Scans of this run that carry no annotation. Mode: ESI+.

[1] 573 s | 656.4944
81.032:41 115.113:100 117.094:40 157.125:43 173.153:52 175.131:69 185.134:74 193.148:41 205.114:49 214.156:57 215.149:45 231.198:46 235.177:44 239.141:40 241.199:46 243.181:60 255.163:40 272.697:40 323.734:42 330.226:39 422.892:44 653.497:46

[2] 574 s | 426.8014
90.976:100 133.087:46 184.886:68 185.885:55 187.014:43 200.970:39 229.197:37 245.834:31 253.106:34 256.960:39 257.946:43 258.879:36 270.195:20 285.812:43 300.701:5 312.828:39 357.154:27 357.831:29 410.000:37 414.254:32 424.230:29

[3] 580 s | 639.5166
99.076:14 107.964:14 200.956:13 210.081:15 225.767:13 226.947:15 227.200:16 236.163:14 269.247:14 271.104:14 311.010:15 324.801:13 334.884:16 339.301:15 385.247:14 406.991:15 471.347:15 512.403:14 636.522:30 637.182:16 637.529:15 639.515:100

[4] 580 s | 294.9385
80.948:34 90.978:47 158.965:45 159.076:32 159.963:28 164.911:30 226.953:100 228.999:36 248.908:26 254.227:48 279.156:36

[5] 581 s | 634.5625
117.089:23 154.170:12 158.953:11 184.891:10 227.198:24 238.229:10 241.212:11 242.219:12 255.231:100 256.231:12 283.267:16 342.189:11 356.884:10 380.304:12 449.352:10 536.752:13 618.532:10 631.474:14 632.333:11 632.443:13 632.941:11 634.558:37

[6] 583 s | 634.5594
93.967:16 97.102:17 117.089:19 150.907:14 158.957:16 199.167:27 226.950:18 227.198:52 228.204:29 241.221:16 255.230:100 256.235:20 258.891:18 270.257:14 272.264:14 296.959:16 367.111:14 408.729:15 470.746:14 522.855:14 570.710:16 634.560:45

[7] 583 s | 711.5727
117.091:20 158.963:18 216.924:30 256.192:18 269.254:19 276.876:18 280.899:25 284.819:17 297.281:18 299.200:29 362.925:19 371.167:19 371.228:18 410.858:26 416.267:17 447.941:25 496.322:18 513.609:20 679.445:19 708.495:30 709.558:39 711.571:100

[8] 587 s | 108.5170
99.506:100

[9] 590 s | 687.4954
115.111:100 116.113:20 117.095:21 173.156:60 173.176:25 186.121:19 212.178:24 214.149:43 216.926:30 226.946:27 231.195:57 243.177:37 244.170:22 259.205:24 272.199:20 289.237:31 352.797:33 369.913:22 400.763:21 408.099:24 545.370:22 685.478:20

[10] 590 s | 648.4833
123.116:26 129.093:27 133.083:24 184.883:26 190.906:21 191.907:33 226.961:32 237.219:23 281.246:100 295.926:22 308.812:23 348.762:22 354.893:22 385.244:22 446.306:26 446.714:30 463.914:23 497.364:22 513.362:26 642.009:22 645.517:39 646.019:21

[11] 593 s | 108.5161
106.017:100

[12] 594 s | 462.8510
80.953:37 90.977:52 158.964:37 173.079:9 183.211:31 184.897:25 218.917:23 226.950:100 227.185:18 245.164:10 284.810:34 326.889:37 337.958:23 346.786:19 352.809:13 388.124:21 420.790:28 421.332:31

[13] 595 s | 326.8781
90.975:100 91.982:40 158.963:73 165.107:33 190.017:46 210.888:25 230.859:30 235.891:14 238.877:11 243.887:18 252.916:32 256.864:20 256.890:10 279.974:25 282.819:21 311.181:42

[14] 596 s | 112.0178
100.015:100 110.015:75

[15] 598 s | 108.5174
86.007:21 87.005:36 88.001:38 88.022:18 88.999:15 89.013:17 89.951:16 90.948:16 94.941:10 96.008:15 97.009:17 97.027:14 98.013:100 99.859:20 100.013:18 101.009:16 106.045:16 107.017:19

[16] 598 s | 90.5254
79.017:45 82.019:6 87.954:7 88.003:5 88.023:100 88.046:2

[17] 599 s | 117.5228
98.938:36 98.960:89 99.951:67 100.020:23 101.027:75 105.016:89 106.021:100 114.993:64

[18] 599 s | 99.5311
79.019:24 82.012:20 82.996:21 87.005:40 88.007:32 88.023:88 89.003:24 96.008:22 97.011:55 97.027:100 97.948:19 97.971:20 98.007:79 98.023:22

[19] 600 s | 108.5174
86.006:31 87.005:60 88.010:33 89.938:18 90.947:53 91.947:21 95.011:56 96.010:100 98.015:80 99.017:23 100.011:34 105.018:34

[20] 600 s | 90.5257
79.017:10 79.063:3 80.015:10 87.013:9 88.023:100 88.064:2 89.003:12

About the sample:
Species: Homo sapiens
Instrument: maXis
Sample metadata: time: week 8.5; material: skin swab, Arm; method: C18 positive ESI, maXis Q-TOF; clinical group: healthy; treatment: personal products resumed
Project: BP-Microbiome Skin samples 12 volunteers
